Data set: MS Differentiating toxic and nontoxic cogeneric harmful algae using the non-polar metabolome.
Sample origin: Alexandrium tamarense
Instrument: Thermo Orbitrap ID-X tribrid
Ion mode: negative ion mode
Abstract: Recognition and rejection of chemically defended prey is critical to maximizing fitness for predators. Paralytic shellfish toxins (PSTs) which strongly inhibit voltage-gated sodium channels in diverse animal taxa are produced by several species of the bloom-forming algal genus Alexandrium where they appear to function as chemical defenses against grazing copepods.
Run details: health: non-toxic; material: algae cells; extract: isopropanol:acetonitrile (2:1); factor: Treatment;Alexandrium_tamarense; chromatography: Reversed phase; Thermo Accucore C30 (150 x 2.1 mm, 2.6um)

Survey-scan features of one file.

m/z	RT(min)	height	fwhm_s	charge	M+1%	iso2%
1554.959	3.47	2.8e5	6	-	-	-
1015.529	3.47	2.7e5	6	1	97	-
1536.982	3.47	2.3e5	3	-	-	-
1632.007	3.47	1.5e5	4	1	83	-
1556.083	3.47	1.1e5	2	-	-	-
805.503	3.47	1.0e5	4	-	-	-
1614.028	3.47	1.0e5	3	-	-	-
793.475	3.48	1.9e5	4	-	-	-
1850.261	3.48	1.1e5	6	-	-	-
753.980	3.48	1.1e5	4	-	-	-
1001.550	3.49	2.1e5	4	1	73	-
713.485	3.49	1.8e5	4	-	-	-
764.469	3.49	1.8e5	4	-	-	-
191.498	3.49	1.4e5	4	-	-	-
724.573	3.49	1.3e5	6	1	47	-
741.472	3.49	9.3e4	5	-	-	-
173.436	3.49	3.3e5	4	-	-	-
771.546	3.49	3.3e5	5	-	-	-
759.491	3.49	3.2e5	6	-	-	-
1602.058	3.49	2.2e5	4	1	82	55
1555.961	3.49	1.8e5	6	1	44	-
760.482	3.49	1.5e5	6	-	-	-
772.559	3.49	1.2e5	6	-	-	-
810.493	3.50	1.0e5	4	-	-	-
1553.955	3.51	2.7e5	6	-	-	-
173.435	3.51	2.2e5	14	-	-	-
705.471	3.51	1.7e5	4	-	-	-
854.600	3.51	1.4e5	4	-	-	-
835.477	3.51	1.4e5	6	-	-	-
1632.070	3.51	1.2e5	4	-	-	-
717.495	3.52	5.5e5	8	1	47	-
833.554	3.52	5.1e5	6	1	54	-
1366.976	3.52	4.6e5	3	1	68	34
999.498	3.52	4.5e5	3	1	73	-
730.475	3.52	1.9e5	4	-	-	-
1027.566	3.52	1.7e5	3	-	-	-
1665.958	3.52	1.6e5	25	-	-	-
225.008	3.52	1.5e5	6	-	-	-
743.511	3.52	1.5e5	3	-	-	-
1237.778	3.52	1.4e5	3	1	50	-
1064.537	3.52	1.0e5	7	-	-	-
796.522	3.52	9.3e4	3	-	-	-
877.580	3.53	2.0e5	3	-	-	-
666.495	3.54	3.7e5	8	1	47	-
957.580	3.54	3.7e5	4	1	63	-
625.422	3.54	2.7e5	3	-	-	-
794.507	3.55	2.4e5	4	1	44	-
467.423	3.55	1.5e5	5	1	38	-
1506.109	3.55	1.2e5	4	1	109	-
640.441	3.55	9.7e4	2	-	-	-
972.604	3.56	4.4e5	6	-	-	-
894.588	3.56	3.7e5	5	1	60	27
1634.192	3.58	5.0e5	4	1	96	57
839.532	3.58	2.4e5	6	1	64	-
1495.060	3.58	1.5e5	4	1	78	52
1982.272	3.58	1.3e5	4	1	51	-
313.079	3.58	1.2e5	3	-	-	-
1651.117	3.58	1.1e5	4	1	91	63
973.607	3.59	2.7e5	6	1	35	-
239.060	3.59	9.9e4	4	-	-	-
805.559	3.60	3.4e5	4	1	47	-
793.504	3.60	3.3e5	8	-	-	-
933.580	3.60	1.6e5	4	1	52	-
842.561	3.60	1.4e5	5	1	47	-
1725.198	3.60	1.1e5	4	1	108	-
1741.138	3.60	1.1e5	3	1	158	92
739.500	3.60	9.6e4	7	1	49	-
743.487	3.61	2.3e5	5	-	-	-
1629.129	3.61	2.0e5	3	1	107	50
1499.088	3.61	1.0e5	3	1	89	-
654.477	3.62	5.3e5	6	1	47	9
905.544	3.62	3.8e5	4	1	62	25
731.487	3.62	3.6e5	5	1	48	14
930.631	3.62	1.5e5	4	1	41	32
876.604	3.62	1.4e5	4	-	-	-
804.584	3.63	4.8e5	5	1	58	17
864.546	3.63	2.3e5	6	-	-	-
949.506	3.63	1.6e5	5	1	51	-
764.530	3.63	1.1e5	3	1	59	-
971.554	3.63	8.8e4	4	1	72	-
999.498	3.64	5.1e5	4	1	75	26
759.482	3.64	4.2e5	4	1	43	27
702.503	3.64	1.6e5	14	1	29	-
1748.107	3.64	9.4e4	3	1	82	54
696.542	3.65	3.6e5	4	1	38	-
986.504	3.65	2.3e5	4	1	52	-
1051.491	3.65	2.1e5	4	1	70	-
910.536	3.65	1.8e5	4	1	48	-
902.586	3.65	1.8e5	4	1	81	-
1590.093	3.65	1.8e5	4	1	78	48
810.519	3.65	1.7e5	3	-	-	-
786.501	3.65	1.4e5	4	-	-	-
826.533	3.65	1.2e5	2	1	51	-
660.461	3.65	1.0e5	4	-	-	-
1617.140	3.65	8.8e4	3	1	93	-
806.543	3.66	4.7e5	4	1	39	14
933.567	3.66	2.9e5	6	1	64	-
1259.701	3.66	1.9e5	5	1	97	-
951.599	3.66	1.7e5	4	-	-	-
786.529	3.66	1.7e5	5	1	38	-
